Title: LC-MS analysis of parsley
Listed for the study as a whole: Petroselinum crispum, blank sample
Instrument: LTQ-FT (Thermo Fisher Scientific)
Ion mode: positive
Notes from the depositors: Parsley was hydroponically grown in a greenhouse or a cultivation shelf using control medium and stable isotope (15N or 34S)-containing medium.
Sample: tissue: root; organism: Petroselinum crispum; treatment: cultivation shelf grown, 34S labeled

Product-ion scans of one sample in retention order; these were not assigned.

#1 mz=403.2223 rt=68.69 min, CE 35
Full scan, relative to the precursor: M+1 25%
130.0852 [52],
191.1883 [51],
196.1228 [34],
209.1516 [34],
211.0630 [298],
225.1288 [204],
231.1734 [36],
234.2137 [73],
257.1785 [51],
274.1655 [274],
340.3174 [91],
342.3998 [31],
357.3324 [95],
358.2841 [128],
367.3805 [61],
368.2826 [197],
375.2804 [344],
385.2750 [398],
386.3040 [999]

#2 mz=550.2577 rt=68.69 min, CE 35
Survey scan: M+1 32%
199.1177 [46],
274.0915 [372],
277.2433 [999],
308.2502 [65],
403.2722 [599],
421.0273 [192],
475.3815 [175],
532.3573 [95]

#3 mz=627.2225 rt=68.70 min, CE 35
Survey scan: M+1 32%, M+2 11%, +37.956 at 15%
188.1026 [131],
283.9845 [93],
369.2859 [111],
384.2826 [240],
395.7982 [115],
405.4103 [103],
443.3299 [602],
449.3968 [205],
460.7305 [248],
461.4564 [122],
462.5541 [111],
478.4142 [198],
479.2890 [999],
480.3432 [149],
488.7462 [167],
497.2765 [414],
535.8277 [101],
539.4272 [96],
541.1725 [127],
553.4370 [249],
565.3698 [113],
566.5977 [117],
581.0979 [142],
583.3962 [216],
597.9183 [91],
608.3724 [726],
609.5051 [591],
610.4633 [183]

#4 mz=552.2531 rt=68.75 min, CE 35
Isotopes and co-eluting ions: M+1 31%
181.0270 [32],
199.0544 [39],
274.1750 [382],
279.1527 [999],
310.2451 [46],
405.2717 [541],
423.2261 [156],
477.3335 [128],
534.4902 [40]

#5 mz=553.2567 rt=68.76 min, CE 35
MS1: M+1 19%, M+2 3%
199.0244 [61],
274.0791 [455],
275.1772 [42],
279.1631 [999],
280.2592 [151],
310.2522 [57],
405.2692 [535],
406.4001 [107],
423.0676 [250],
424.2356 [42],
477.3010 [125],
534.3737 [61]

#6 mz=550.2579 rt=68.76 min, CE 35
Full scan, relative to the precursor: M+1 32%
199.0540 [76],
243.1243 [35],
274.1124 [376],
277.1835 [999],
318.2189 [41],
403.2908 [649],
421.1132 [238],
475.3881 [163],
532.3073 [128]

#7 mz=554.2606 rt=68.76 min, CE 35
181.0584 [62],
199.2215 [42],
274.0659 [231],
275.1205 [373],
276.1241 [268],
279.1626 [734],
280.2001 [999],
281.1512 [538],
309.7985 [37],
311.0594 [42],
312.3495 [34],
321.3517 [35],
405.3625 [271],
406.3176 [430],
407.3964 [738],
424.1893 [164],
425.1324 [184],
478.3941 [89],
479.4073 [207],
480.4962 [35],
490.1814 [49],
492.2632 [31],
494.4729 [44],
535.8568 [67],
536.5456 [235],
537.6122 [103]

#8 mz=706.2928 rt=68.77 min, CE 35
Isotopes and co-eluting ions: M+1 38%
227.1404 [131],
320.3427 [59],
325.2665 [133],
364.3389 [99],
412.2148 [277],
462.3306 [31],
503.4538 [418],
521.3994 [485],
669.9142 [34],
688.2385 [999]

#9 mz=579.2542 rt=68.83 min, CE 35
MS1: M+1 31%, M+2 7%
281.1618 [92],
282.2446 [54],
300.0911 [216],
356.1472 [62],
364.3311 [64],
368.2120 [168],
385.1924 [300],
386.2612 [92],
392.2144 [61],
394.1714 [68],
403.8297 [53],
404.4434 [91],
405.3509 [93],
410.2283 [144],
411.1956 [221],
427.3060 [127],
433.3344 [618],
434.2780 [194],
450.3275 [169],
451.3148 [86],
519.3101 [99],
520.3525 [98],
534.3427 [133],
535.5062 [60],
544.3691 [68],
561.3745 [229],
562.3618 [999],
563.3160 [258]

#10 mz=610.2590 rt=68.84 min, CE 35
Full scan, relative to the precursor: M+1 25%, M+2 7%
274.1127 [68],
277.2664 [66],
318.2888 [105],
375.3163 [36],
403.2538 [220],
404.2827 [37],
406.3185 [157],
421.2187 [308],
463.3152 [460],
475.2955 [127],
480.9470 [107],
535.3871 [165],
549.0999 [33],
550.3025 [999],
592.4636 [49]

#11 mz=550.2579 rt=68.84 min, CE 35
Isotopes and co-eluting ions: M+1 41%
199.0652 [56],
274.1443 [337],
277.2511 [999],
308.1833 [82],
403.2866 [635],
421.0787 [195],
475.3083 [143],
532.3477 [106]

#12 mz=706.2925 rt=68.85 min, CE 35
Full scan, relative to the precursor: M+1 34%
227.2146 [122],
325.0841 [98],
364.3595 [92],
412.2665 [306],
462.2509 [45],
503.3456 [473],
521.3616 [362],
601.3931 [93],
687.4068 [59],
688.3041 [999]

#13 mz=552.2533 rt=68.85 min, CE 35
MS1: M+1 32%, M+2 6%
182.0488 [79],
274.1831 [372],
275.1587 [368],
276.1077 [240],
279.1463 [937],
280.2271 [930],
281.2870 [689],
311.1649 [151],
378.2391 [79],
393.3456 [120],
405.2548 [546],
406.3367 [662],
407.2936 [999],
410.3661 [141],
423.2779 [136],
424.0661 [245],
425.0727 [468],
453.1120 [90],
478.6573 [82],
479.4331 [378],
489.7865 [81],
510.4323 [116],
520.3622 [65],
522.1766 [68],
535.8071 [93],
536.4413 [647],
537.3769 [154],
544.7255 [67]

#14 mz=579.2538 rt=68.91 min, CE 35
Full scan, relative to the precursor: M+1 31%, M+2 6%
281.2020 [122],
300.1406 [223],
348.2125 [60],
356.2449 [67],
364.1745 [75],
366.1433 [64],
368.1993 [130],
383.2625 [69],
385.2179 [251],
386.3339 [53],
392.2159 [98],
394.1951 [75],
404.3722 [136],
405.3601 [66],
409.2150 [61],
410.1547 [124],
411.1607 [157],
415.3101 [61],
427.3203 [172],
433.2421 [739],
450.2972 [178],
519.2650 [110],
520.3303 [68],
533.3568 [67],
534.3676 [159],
544.4450 [56],
561.4033 [289],
562.3376 [999]

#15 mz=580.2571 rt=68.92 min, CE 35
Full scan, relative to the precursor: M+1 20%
281.0637 [119],
300.1691 [241],
364.2106 [67],
368.1971 [151],
369.2587 [61],
385.1859 [282],
386.2835 [103],
392.1826 [90],
394.1424 [53],
404.3311 [118],
405.3152 [63],
410.1802 [123],
411.2188 [261],
415.1305 [54],
427.2636 [135],
433.2927 [754],
434.3489 [170],
450.3449 [170],
451.3411 [116],
516.3378 [59],
519.3024 [102],
520.3728 [89],
534.3146 [156],
535.3648 [66],
544.3512 [86],
561.6025 [296],
562.3591 [999],
563.3157 [303]

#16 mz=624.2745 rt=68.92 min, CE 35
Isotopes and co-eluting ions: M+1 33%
477.3156 [999]

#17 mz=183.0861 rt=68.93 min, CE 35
69.0291 [46],
98.9766 [30],
129.0260 [111],
141.9876 [32],
146.9928 [635],
164.9859 [999]

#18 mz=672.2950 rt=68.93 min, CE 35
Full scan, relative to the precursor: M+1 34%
511.3096 [144],
622.2529 [31],
640.3581 [999]

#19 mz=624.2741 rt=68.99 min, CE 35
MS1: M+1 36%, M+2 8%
477.2997 [999]

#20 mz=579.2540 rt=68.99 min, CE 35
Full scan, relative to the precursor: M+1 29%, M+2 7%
281.1274 [117],
300.1944 [204],
348.1214 [68],
356.1324 [72],
364.1929 [66],
366.1870 [53],
368.1917 [114],
383.2952 [54],
385.1888 [268],
386.2498 [47],
392.2496 [70],
394.1765 [80],
404.3114 [127],
405.3640 [56],
409.2307 [42],
410.2261 [124],
411.2893 [145],
415.3593 [42],
427.3101 [143],
433.2017 [734],
450.3450 [175],
516.3205 [56],
519.3942 [90],
520.3751 [68],
534.3127 [158],
544.3124 [73],
561.5097 [328],
562.3686 [999]

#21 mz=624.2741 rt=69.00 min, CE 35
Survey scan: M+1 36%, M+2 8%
477.3139 [999],
478.3248 [242],
495.1279 [39]

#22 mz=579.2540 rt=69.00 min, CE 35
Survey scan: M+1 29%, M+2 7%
281.0029 [111],
282.0909 [56],
298.0304 [62],
300.1462 [179],
356.1056 [79],
368.1743 [141],
383.2808 [60],
385.1765 [276],
386.2512 [65],
392.2365 [66],
394.2571 [59],
404.3029 [117],
405.3829 [68],
410.2502 [149],
411.2348 [198],
427.1622 [102],
433.2446 [655],
434.2555 [202],
450.2975 [181],
451.3088 [95],
519.2827 [143],
520.2998 [87],
534.3819 [126],
535.4572 [61],
544.3371 [100],
561.5812 [375],
562.3531 [999],
563.4205 [290]

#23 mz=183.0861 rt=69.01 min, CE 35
68.9475 [37],
129.0318 [93],
141.9492 [38],
146.9870 [601],
165.0030 [999]

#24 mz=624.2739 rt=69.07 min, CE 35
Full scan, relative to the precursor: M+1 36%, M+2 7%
477.3160 [999]

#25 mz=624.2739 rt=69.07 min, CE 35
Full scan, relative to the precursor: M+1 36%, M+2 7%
477.3433 [999],
478.3228 [235],
495.1901 [42]

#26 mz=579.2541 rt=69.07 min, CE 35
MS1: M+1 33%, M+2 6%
281.2167 [109],
300.1273 [177],
356.2775 [57],
364.2795 [57],
365.1536 [43],
366.1920 [47],
368.1517 [102],
381.2696 [41],
385.2513 [181],
386.4014 [58],
392.2058 [67],
394.1896 [49],
404.3322 [124],
405.3833 [51],
409.2088 [55],
410.2840 [118],
411.2734 [108],
415.2742 [64],
427.2443 [113],
433.3082 [625],
450.3043 [191],
519.1243 [114],
520.3358 [41],
533.3226 [43],
534.4214 [120],
544.3555 [91],
561.3354 [205],
562.3096 [999]

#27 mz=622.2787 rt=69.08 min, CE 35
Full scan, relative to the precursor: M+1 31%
475.3448 [999],
493.1855 [30]

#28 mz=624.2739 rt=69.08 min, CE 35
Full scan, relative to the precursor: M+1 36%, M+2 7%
477.4785 [361],
478.3649 [999],
479.3512 [204],
496.2643 [42]

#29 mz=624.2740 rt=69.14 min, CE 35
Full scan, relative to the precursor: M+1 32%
477.3195 [999],
478.3132 [247],
495.2035 [37]

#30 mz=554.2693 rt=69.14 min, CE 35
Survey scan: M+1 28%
181.0704 [75],
279.1832 [36],
310.2274 [42],
405.4738 [55],
406.4734 [130],
407.3459 [999],
424.6902 [97],
425.3149 [301],
479.4523 [121],
536.4842 [54]
